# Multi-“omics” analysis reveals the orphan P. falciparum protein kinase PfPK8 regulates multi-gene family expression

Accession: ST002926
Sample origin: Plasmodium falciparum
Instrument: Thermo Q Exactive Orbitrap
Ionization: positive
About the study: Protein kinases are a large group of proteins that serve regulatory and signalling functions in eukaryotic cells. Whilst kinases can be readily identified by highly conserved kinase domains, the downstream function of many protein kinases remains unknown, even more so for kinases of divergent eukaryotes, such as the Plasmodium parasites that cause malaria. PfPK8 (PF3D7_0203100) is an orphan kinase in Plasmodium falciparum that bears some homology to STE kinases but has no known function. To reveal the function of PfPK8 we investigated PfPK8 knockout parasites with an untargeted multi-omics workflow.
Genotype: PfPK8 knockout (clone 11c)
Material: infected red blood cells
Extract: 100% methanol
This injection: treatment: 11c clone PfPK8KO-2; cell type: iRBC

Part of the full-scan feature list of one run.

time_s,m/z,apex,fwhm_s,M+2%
872,337.135,1.6e5,7,-
872,814.687,1.4e5,7,-
872,214.100,1.1e5,13,-
873,412.304,1.8e5,12,-
873,196.105,1.5e5,15,-
873,336.048,1.4e5,20,-
873,556.192,1.1e5,8,-
874,347.192,3.3e5,12,-
874,133.073,3.1e5,11,-
874,171.046,1.9e5,15,-
874,686.346,1.9e5,8,-
874,150.026,1.3e5,11,-
875,148.041,4.5e5,5,-
875,190.082,3.6e5,12,-
875,326.183,3.3e5,12,-
875,469.338,3.0e5,45,-
875,302.565,2.3e5,11,-
875,545.293,2.0e5,11,-
875,310.113,1.8e5,7,-
875,455.117,1.6e5,6,-
875,130.061,1.5e5,5,-
875,348.753,1.3e5,10,-
875,382.173,1.3e5,7,-
875,169.086,2.4e5,44,-
875,213.026,1.8e5,10,-
875,350.106,1.5e5,7,-
875,212.064,1.5e5,8,-
875,221.176,1.4e5,7,-
875,144.065,1.3e5,18,-
875,665.119,1.1e5,4,-
877,342.133,4.5e5,9,-
877,232.101,3.4e5,14,-
877,334.186,1.3e5,17,-
878,308.065,6.8e5,10,-
878,156.063,4.8e5,11,-
878,526.374,2.5e5,10,-
878,330.046,2.2e5,9,-
878,285.119,2.0e5,10,-
878,112.050,1.9e5,9,-
878,358.233,1.3e5,21,-
